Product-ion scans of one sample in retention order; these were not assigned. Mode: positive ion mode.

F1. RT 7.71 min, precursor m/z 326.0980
<pre>
105.0337 / 68%
106.0366 / 4%
143.0471 / 5%
143.0863 / 3%
169.0957 / 3%
169.1022 / 9%
169.1161 / 3%
171.1158 / 12%
173.0550 / 67%
185.0319 / 4%
187.1141 / 3%
197.0955 / 4%
201.0934 / 3%
209.0608 / 4%
215.1053 / 7%
229.1244 / 3%
237.0667 / 3%
243.0320 / 4%
243.1031 / 5%
245.0517 / 4%
253.0554 / 100%
254.0596 / 11%
266.0975 / 4%
266.1105 / 3%
281.0522 / 13%
296.1163 / 12%
313.0761 / 33%
313.0880 / 9%
</pre>

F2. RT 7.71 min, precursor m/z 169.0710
<pre>
91.0545 / 6%
91.0610 / 2%
115.0554 / 41%
116.0552 / 2%
127.0554 / 3%
128.0618 / 32%
129.0685 / 9%
130.0679 / 1%
130.0784 / 1%
131.0936 / 1%
141.0701 / 55%
142.0741 / 8%
151.0528 / 3%
151.0639 / 1%
152.0631 / 23%
153.0701 / 100%
154.0768 / 57%
155.0826 / 7%
165.0679 / 3%
166.0789 / 1%
167.0912 / 2%
</pre>

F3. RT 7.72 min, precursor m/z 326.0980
<pre>
105.0342 / 54%
106.0376 / 3%
143.0902 / 3%
157.0402 / 3%
169.1031 / 7%
171.1172 / 8%
173.0542 / 68%
174.0578 / 3%
185.0295 / 3%
187.1095 / 4%
197.0970 / 6%
215.1025 / 4%
238.0288 / 3%
243.0352 / 3%
243.1011 / 7%
243.1103 / 5%
253.0539 / 100%
253.0664 / 21%
254.0585 / 11%
254.0675 / 3%
257.1191 / 8%
266.1001 / 4%
280.1073 / 4%
281.0495 / 10%
285.0794 / 4%
296.1153 / 16%
310.1205 / 3%
313.0760 / 30%
</pre>

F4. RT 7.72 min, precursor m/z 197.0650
<pre>
115.0566 / 12%
127.0553 / 6%
127.0664 / 4%
128.0627 / 14%
129.0621 / 5%
129.0718 / 10%
129.0816 / 5%
140.0660 / 3%
141.0719 / 78%
142.0716 / 6%
142.0806 / 4%
152.0613 / 15%
152.0723 / 5%
153.0715 / 62%
154.0763 / 63%
155.0831 / 10%
165.0717 / 9%
166.0751 / 3%
167.0820 / 6%
167.0919 / 5%
169.0993 / 7%
169.1079 / 6%
178.0776 / 47%
179.0869 / 60%
180.0929 / 7%
181.0667 / 100%
182.0722 / 90%
183.0803 / 11%
</pre>

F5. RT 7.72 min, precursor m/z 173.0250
<pre>
77.0401 / 78%
77.0467 / 23%
78.0412 / 16%
90.9777 / 12%
91.0530 / 5%
93.0427 / 5%
93.0605 / 5%
93.0648 / 6%
104.0373 / 6%
105.0343 / 100%
105.0738 / 11%
106.0337 / 12%
115.0560 / 70%
116.0678 / 6%
117.0705 / 29%
118.0660 / 7%
127.0453 / 6%
127.0560 / 5%
129.0720 / 8%
129.0788 / 20%
131.0490 / 5%
131.0875 / 10%
131.0940 / 5%
133.0648 / 6%
144.0855 / 6%
155.0573 / 6%
155.0831 / 6%
157.0572 / 6%
</pre>

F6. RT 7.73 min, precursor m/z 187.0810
<pre>
77.0392 / 27%
91.0522 / 46%
91.0579 / 89%
105.0707 / 65%
105.0787 / 19%
115.0534 / 68%
117.0694 / 57%
118.0744 / 17%
127.0587 / 27%
128.0599 / 48%
128.0676 / 57%
129.0682 / 100%
129.0816 / 13%
130.0875 / 20%
140.1329 / 21%
141.0700 / 32%
142.0874 / 18%
143.0884 / 17%
144.0860 / 26%
145.0634 / 13%
153.0779 / 15%
154.0772 / 54%
154.0875 / 23%
157.0642 / 22%
157.0763 / 17%
158.0671 / 23%
159.0747 / 13%
172.0936 / 41%
</pre>

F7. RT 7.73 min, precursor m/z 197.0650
<pre>
91.0551 / 7%
115.0562 / 40%
126.0450 / 3%
127.0536 / 7%
128.0617 / 21%
128.0687 / 17%
129.0703 / 15%
131.0513 / 4%
141.0700 / 75%
142.0695 / 3%
142.0786 / 5%
152.0607 / 8%
152.0658 / 4%
153.0697 / 98%
154.0785 / 100%
155.0520 / 6%
155.0858 / 12%
158.0845 / 4%
164.0712 / 3%
165.0701 / 14%
167.0891 / 17%
178.0803 / 48%
179.0861 / 59%
180.0900 / 23%
181.0652 / 75%
182.0668 / 24%
182.0800 / 31%
183.0776 / 16%
</pre>

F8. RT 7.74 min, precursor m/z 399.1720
<pre>
145.1099 / 2%
189.0944 / 3%
211.0652 / 2%
227.0544 / 3%
243.1159 / 1%
253.0615 / 1%
267.1176 / 6%
267.1305 / 3%
271.1583 / 2%
283.1166 / 5%
283.1281 / 2%
297.1337 / 10%
298.1348 / 1%
307.1254 / 2%
308.1254 / 2%
315.1329 / 2%
317.1086 / 1%
320.6652 / 1%
343.1326 / 8%
343.1479 / 4%
344.1421 / 3%
353.2056 / 1%
357.1957 / 6%
357.2196 / 3%
358.2071 / 100%
358.2317 / 4%
359.1982 / 4%
359.2220 / 8%
</pre>

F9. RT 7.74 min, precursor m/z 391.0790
<pre>
107.0582 / 8%
159.0494 / 9%
163.1183 / 27%
177.0969 / 9%
181.1020 / 8%
183.1187 / 12%
205.1219 / 10%
213.0204 / 7%
229.0527 / 7%
230.1952 / 7%
231.0346 / 8%
245.0511 / 22%
245.0607 / 7%
251.1381 / 17%
253.0560 / 100%
254.0512 / 7%
272.0400 / 7%
280.3468 / 7%
281.0567 / 10%
313.0651 / 31%
313.0801 / 71%
314.0716 / 7%
314.0833 / 30%
332.1185 / 13%
336.1349 / 7%
346.2095 / 13%
351.1867 / 13%
372.2241 / 10%
</pre>

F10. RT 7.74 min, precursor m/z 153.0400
<pre>
60.0815 / 24%
71.0002 / 21%
78.0461 / 15%
102.0472 / 13%
115.0523 / 35%
125.0244 / 12%
126.0422 / 12%
126.0479 / 12%
126.9623 / 11%
127.0476 / 28%
127.0544 / 38%
127.0584 / 17%
128.0527 / 11%
150.0470 / 12%
151.0535 / 100%
151.0626 / 69%
</pre>

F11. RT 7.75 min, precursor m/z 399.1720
<pre>
98.1088 / 1%
197.0876 / 2%
211.1273 / 2%
218.1688 / 2%
227.0525 / 2%
241.0766 / 2%
267.1194 / 3%
268.1265 / 2%
276.0325 / 1%
283.1104 / 3%
283.1239 / 5%
297.1298 / 4%
297.1432 / 4%
301.1016 / 1%
302.2023 / 2%
317.9611 / 2%
327.1480 / 4%
328.1358 / 1%
343.1223 / 2%
343.1387 / 9%
343.1524 / 3%
357.1935 / 6%
357.2158 / 5%
358.1777 / 2%
358.2092 / 100%
359.2090 / 10%
360.7282 / 2%
393.2135 / 2%
</pre>

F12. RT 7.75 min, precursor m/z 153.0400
<pre>
71.9434 / 38%
77.0429 / 57%
84.0464 / 28%
100.9624 / 100%
101.9499 / 71%
107.0821 / 29%
115.0524 / 31%
126.0436 / 42%
126.9568 / 77%
136.1012 / 28%
150.0484 / 38%
151.0440 / 34%
151.0528 / 31%
</pre>

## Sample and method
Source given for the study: cover crops
Preparation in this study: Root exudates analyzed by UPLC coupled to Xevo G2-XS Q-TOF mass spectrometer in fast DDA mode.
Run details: material: root exudate
Project: CoverCrop RootExudates LCMS/MS DDA
